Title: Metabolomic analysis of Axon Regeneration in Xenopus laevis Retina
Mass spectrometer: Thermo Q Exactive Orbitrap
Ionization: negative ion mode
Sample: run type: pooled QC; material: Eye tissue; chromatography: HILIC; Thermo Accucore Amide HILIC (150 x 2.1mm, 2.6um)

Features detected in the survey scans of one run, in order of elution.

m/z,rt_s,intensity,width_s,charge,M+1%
381.1600,269,1.6e5,25,-,-
91.0194,269,1.4e5,23,-,-
186.0709,269,1.1e5,15,-,-
91.0022,271,6.0e8,8,1,2
179.8914,271,6.0e5,8,-,-
75.0074,271,5.8e5,114,-,-
135.8936,271,4.7e5,13,-,-
189.9202,271,3.6e5,13,1,20
145.9224,271,3.0e5,10,-,-
132.9223,271,2.7e5,8,-,-
164.8385,271,1.3e5,18,-,-
176.0420,271,1.2e5,20,-,-
197.8072,274,3.5e7,33,1,2
195.8102,274,2.7e7,33,1,2
201.8014,274,3.6e6,33,1,3
91.0041,274,2.7e6,25,-,-
194.1027,274,1.9e6,18,1,8
169.8326,274,3.4e5,18,-,-
140.9850,274,3.3e5,46,-,-
181.8885,274,2.6e5,10,-,-
157.8618,274,2.4e5,18,-,-
171.8312,274,1.4e5,15,-,-
130.0134,274,1.2e5,56,-,-
172.0921,274,1.2e5,64,-,-
180.8916,274,1.1e5,13,-,-
879.1728,274,1.1e5,33,-,-
91.0022,277,6.0e8,18,1,2
153.8675,277,2.3e6,8,-,-
116.9273,277,1.5e6,13,-,-
155.8646,277,1.4e6,10,-,-
89.0232,277,6.7e5,41,-,-
84.0078,277,5.9e5,13,-,-
169.8626,277,5.3e5,10,-,-
167.8358,277,4.5e5,18,-,-
99.9245,277,3.6e5,10,-,-
171.8596,277,3.3e5,10,-,-
154.8677,277,2.8e5,10,-,-
163.8964,277,2.3e5,13,-,-
142.9279,277,2.3e5,10,-,-
174.8387,277,2.2e5,13,-,-
131.9144,277,2.2e5,10,-,-
172.8417,277,2.1e5,13,-,-
156.8648,277,1.8e5,15,-,-
156.0557,277,1.8e5,18,-,-
146.9210,277,1.2e5,10,-,-
223.8490,277,1.2e5,23,-,-
90.9793,279,8.1e5,13,-,-
90.9935,279,7.2e5,23,-,-
91.0114,279,6.7e5,15,-,-
94.0100,279,1.7e5,112,-,-
160.8411,282,1.1e7,8,-,-
162.8381,282,1.1e7,8,-,-
190.9277,282,8.4e6,10,-,-
205.8391,282,4.0e6,10,-,-
207.8361,282,3.9e6,10,-,-
173.0905,282,3.7e6,13,-,-
136.8620,282,3.4e6,13,-,-
189.9308,282,2.3e6,13,1,3
209.8332,282,1.3e6,10,-,-
91.0052,282,9.3e5,18,-,-
235.9258,282,8.4e5,10,-,-
123.9009,282,7.2e5,15,-,-
186.1029,282,6.9e5,10,-,-
135.0747,282,4.5e5,20,-,-
215.8679,282,3.8e5,13,-,-
221.8519,282,3.6e5,48,-,-
219.8548,282,3.4e5,51,-,-
249.9416,282,3.3e5,15,-,-
203.8438,282,2.7e5,13,-,-
90.9893,282,2.6e5,20,-,-
217.8650,282,2.5e5,20,-,-
179.9019,282,2.4e5,13,-,-
90.9909,282,2.0e5,30,-,-
203.9465,282,1.9e5,13,-,-
163.8460,282,1.9e5,13,-,-
91.0164,282,1.6e5,79,-,-
161.8489,282,1.5e5,15,-,-
187.9276,282,1.3e5,13,-,-
299.8660,282,1.3e5,30,-,-
98.0234,282,1.2e5,109,-,-
134.8638,284,6.6e6,10,-,-
134.8646,284,3.7e6,10,-,-
164.8352,284,3.4e6,13,-,-
136.8608,284,1.0e6,18,-,-
91.0255,284,8.2e5,10,-,-
137.0080,284,7.1e5,36,-,-
90.9981,284,5.0e5,15,-,-
91.0064,284,4.2e5,23,-,-
91.0075,284,3.8e5,15,-,-
166.8323,284,3.5e5,13,-,-
91.0141,284,2.4e5,43,-,-
125.8979,284,2.0e5,13,-,-
164.1014,284,1.6e5,114,-,-
90.9326,284,1.1e5,20,-,-
162.8381,287,8.8e6,20,-,-
132.8667,287,7.3e6,10,-,-
91.0108,287,7.9e5,18,-,-
160.8426,287,5.4e5,10,-,-
160.8411,289,9.2e6,10,-,-
80.9736,289,2.8e6,15,-,-
91.0124,289,4.1e5,23,-,-
91.0149,289,1.8e5,31,-,-
441.6811,292,1.7e5,13,-,-
439.6841,294,1.3e5,13,-,-
92.0056,297,6.2e6,10,-,-
116.9272,297,5.6e5,8,-,-
90.9798,297,1.6e5,13,-,-
189.9203,299,4.2e5,10,-,-
167.8358,299,1.8e5,10,-,-
115.9195,302,1.1e6,10,-,-
90.9788,302,3.4e5,10,-,-
169.8626,302,2.5e5,15,-,-
144.9224,305,4.7e6,15,1,1
173.0905,305,2.2e6,10,-,-
116.9273,305,1.3e6,18,-,-
193.8149,305,1.0e6,26,-,-
155.8647,305,6.9e5,18,-,-
90.9935,305,5.7e5,13,-,-
132.9223,305,5.2e5,13,-,-
196.8107,305,3.5e5,10,-,-
91.0253,305,3.2e5,10,-,-
159.8442,305,2.3e5,20,-,-
136.8918,305,2.1e5,18,-,-
181.8885,305,1.7e5,15,-,-
116.9197,305,1.7e5,18,-,-
171.8597,305,1.5e5,15,-,-
169.8326,305,1.5e5,18,-,-
90.9870,305,1.5e5,10,-,-
154.8678,305,1.4e5,15,-,-
117.9275,305,1.3e5,18,-,-
134.8960,305,1.2e5,18,-,-
195.8055,305,1.2e5,20,-,-
91.0023,307,3.3e8,15,1,2
134.8935,307,1.0e7,15,-,-
136.8906,307,3.1e6,15,-,-
153.8676,307,1.2e6,10,-,-
135.8937,307,1.1e6,13,1,5
145.9226,307,5.1e5,18,1,9
132.8991,307,4.9e5,15,-,-
179.8916,307,4.8e5,10,-,-
82.9528,307,4.2e5,28,-,-
84.0078,307,2.8e5,15,-,-
142.9279,307,2.7e5,18,-,-
307.9900,307,2.7e5,13,-,-
99.9245,307,2.1e5,18,-,-
92.0056,310,7.6e6,15,-,-
105.0181,310,3.6e6,33,-,-
91.0023,312,3.4e8,18,1,1
144.9224,312,3.4e6,13,1,1
128.9584,312,2.0e6,8,1,6
89.0232,312,3.7e5,13,-,-
102.9555,312,1.5e5,28,-,-
91.0023,315,2.4e8,16,1,2
108.9007,315,1.5e5,13,-,-
128.9584,317,6.4e6,8,1,2
132.8667,317,2.7e6,10,-,-
173.0905,317,2.0e6,17,-,-
118.9296,317,6.5e5,13,-,-
186.1030,317,4.4e5,28,-,-
120.9266,317,2.1e5,13,-,-
212.9204,317,1.7e5,10,-,-
148.0064,317,1.2e5,18,-,-
134.8639,320,3.3e6,8,-,-
190.9278,320,2.1e6,10,1,2
136.8619,320,1.9e6,8,-,-
134.8648,320,1.5e6,8,-,-
146.9376,320,4.0e5,10,-,-
189.9309,320,3.8e5,12,1,4
204.9435,320,3.2e5,10,-,-
235.9258,320,1.7e5,12,-,-
188.9324,320,1.4e5,10,-,-
249.9417,320,1.2e5,11,-,-
160.8412,323,9.7e6,13,1,3
164.8353,323,3.0e6,13,1,2
170.8700,323,1.4e6,13,-,-
123.9010,323,8.6e5,10,-,-
158.8458,323,6.2e5,13,-,-
180.8989,323,5.5e5,13,-,-
125.8991,323,3.7e5,13,-,-
138.8591,323,3.3e5,13,-,-
126.8799,323,2.9e5,13,-,-
125.8980,323,2.7e5,13,-,-
163.8386,323,2.2e5,13,-,-
128.8770,323,1.8e5,10,-,-
174.8641,323,1.5e5,13,-,-
127.8962,323,1.4e5,13,-,-
184.8858,323,1.2e5,13,-,-
132.8667,325,8.2e6,12,-,-
134.8645,325,5.1e6,12,-,-
221.8002,325,1.6e5,15,-,-
223.7981,325,1.4e5,10,1,14
256.0495,325,1.2e5,15,-,-
136.8617,327,2.2e6,7,-,-
124.0062,332,1.3e5,7,-,-
138.8591,332,1.2e5,7,-,-
215.0324,336,1.9e5,16,1,6
221.0525,336,1.8e5,18,-,-
172.0871,338,4.9e6,16,-,-
112.9844,338,1.9e6,10,-,-
231.0814,338,2.7e5,29,-,-
225.0612,338,2.5e5,29,1,7
102.9556,338,1.4e5,9,-,-
91.0023,342,9.7e6,17,1,1
124.0062,342,4.4e5,14,1,3
144.9224,346,2.8e5,14,1,1
89.0231,350,2.3e5,19,-,-
91.0023,355,5.5e6,10,-,-
112.9843,357,1.4e6,13,-,-
243.9678,357,7.6e5,20,1,7
180.9723,357,2.1e5,31,1,3
131.9145,357,1.1e5,10,-,-
102.9556,357,1.1e5,23,-,-
172.0871,359,3.0e6,13,-,-
89.0231,359,2.2e5,8,1,3
134.8642,362,1.0e6,14,-,-
132.8667,365,1.1e6,15,-,-
123.9009,365,1.1e5,10,1,2
132.8667,367,1.2e6,5,-,-
134.8642,367,1.2e6,12,-,-
136.8620,367,2.6e5,17,-,-
155.8732,367,1.2e5,14,1,1
221.8001,368,1.1e5,12,1,1
91.0024,370,5.5e5,11,-,-
91.0023,403,1.5e5,9,1,1
172.0871,405,1.6e5,26,1,10
112.9844,407,2.2e5,16,-,-
132.8667,408,1.6e5,6,-,-
91.0023,421,6.3e5,13,-,-
91.0023,427,6.1e5,8,-,-
160.8411,430,1.3e5,14,1,2
91.0023,433,5.0e5,11,1,0
91.0023,438,2.2e5,11,-,-
112.9844,443,1.4e5,20,-,-
91.0023,444,3.3e5,13,-,-
112.9844,457,1.6e5,15,-,-
91.0024,463,1.3e5,15,-,-
91.0023,467,1.3e5,12,-,-
112.9844,478,1.5e5,17,1,2
162.8381,478,1.5e5,5,1,2
91.0023,484,3.3e5,11,-,-
112.9844,497,1.4e5,9,-,-
160.8411,497,1.3e5,6,1,3
112.9844,519,1.2e5,6,-,-
91.0023,537,2.8e5,6,1,4
160.8411,539,1.2e5,11,-,-
162.8381,539,1.2e5,9,-,-
112.9844,544,1.7e5,8,1,2
112.9844,570,1.4e5,9,-,-
91.0023,573,2.9e5,9,-,-
91.0023,576,3.8e5,13,-,-
91.0023,648,2.3e5,6,1,4
112.9844,651,1.5e5,11,1,3
160.8411,698,3.4e5,7,-,-
160.8411,707,2.6e5,5,1,2
112.9844,708,1.6e5,18,-,-
82.9528,708,1.1e5,10,-,-
160.8411,717,1.3e5,6,1,3
112.9844,723,1.7e5,8,-,-
91.0024,730,1.8e5,13,-,-
112.9843,732,2.3e5,12,-,-
132.8667,733,1.2e5,7,-,-
256.0493,733,1.1e5,64,-,-
160.8411,735,3.0e5,6,1,3
91.0024,739,2.6e5,9,-,-
91.0024,743,3.4e5,7,-,-
197.8072,744,6.0e5,82,-,-
195.8102,744,4.6e5,82,1,2
112.9844,746,2.9e5,11,-,-
199.8043,746,2.9e5,82,1,3
82.9528,746,1.1e5,9,-,-
91.0024,752,3.7e5,5,-,-
172.0871,754,1.2e6,50,1,10
112.9843,754,3.0e5,18,-,-
208.0641,754,2.8e5,48,1,10
218.0930,754,1.2e5,49,-,-
91.0023,760,4.0e5,20,1,7
105.0181,764,1.7e5,7,-,-
91.0024,766,5.0e5,9,1,6
160.8411,766,4.7e5,5,1,3
112.9844,766,3.4e5,20,1,2
132.8667,766,1.7e5,7,-,-
164.8352,766,1.4e5,5,1,2
91.0024,774,3.6e5,9,-,-
91.0023,784,1.8e6,5,1,1
162.8381,784,5.1e5,6,-,-
105.0181,784,2.1e5,6,1,3
164.8352,784,2.0e5,11,-,-
82.9528,784,1.9e5,6,-,-
91.0024,786,6.9e5,10,1,2
91.0023,789,9.8e5,10,1,2
160.8411,789,6.4e5,5,-,-
162.8381,789,6.3e5,7,1,3
112.9844,789,2.1e5,11,-,-
91.0023,791,4.5e5,10,1,7
132.8667,791,1.6e5,13,-,-
91.0023,793,1.4e6,13,1,2
112.9844,793,2.1e5,5,-,-
82.9528,793,1.4e5,10,-,-
105.0181,793,1.4e5,14,-,-
91.0023,797,1.2e6,11,1,1
164.8352,797,1.8e5,11,1,3
105.0180,797,1.3e5,9,-,-
160.8411,799,7.5e5,7,1,3
91.0023,799,3.3e5,12,1,4
164.8352,799,2.3e5,9,1,3
132.8667,799,2.1e5,9,-,-
160.8411,813,4.3e5,6,1,4
112.9844,813,2.5e5,9,-,-
132.8667,813,1.6e5,6,-,-
197.8073,815,7.3e5,8,1,2
195.8102,815,5.5e5,8,1,2
172.0872,815,3.4e5,8,1,10
82.9528,815,1.4e5,11,-,-
105.0181,815,1.3e5,8,1,2
208.0642,815,1.2e5,8,1,11
164.8353,815,1.1e5,13,-,-
160.8412,817,4.3e5,7,-,-
132.8668,817,1.4e5,8,-,-
160.8411,834,3.1e5,7,-,-
112.9844,834,2.7e5,10,-,-
132.8667,834,1.8e5,10,-,-
160.8412,837,1.7e5,10,-,-
162.8382,837,1.7e5,7,-,-
112.9844,847,3.3e5,12,-,-
105.0181,849,1.2e5,5,1,3
91.0023,853,9.3e5,7,1,3
91.0023,858,8.7e5,9,-,-
112.9844,858,3.6e5,5,-,-
80.9735,858,1.2e5,20,-,-
195.8103,860,1.6e6,13,-,-
91.0023,860,1.2e6,11,-,-
160.8411,860,2.8e5,8,-,-
162.8382,860,2.7e5,8,-,-
132.8668,860,2.6e5,8,-,-
82.9528,860,1.6e5,33,-,-
80.9735,865,1.2e5,11,-,-
112.9844,867,4.9e5,31,-,-
134.8638,867,1.1e5,7,-,-
91.0024,872,1.3e6,16,-,-
91.0023,878,6.5e5,6,1,5
195.8103,880,1.5e6,21,-,-
91.0024,882,1.4e6,5,1,2
105.0181,882,1.4e5,9,1,3
91.0024,884,6.8e5,5,1,5
91.0023,890,1.1e6,11,-,-
91.0023,893,8.4e5,8,-,-
112.9844,896,4.4e5,7,-,-
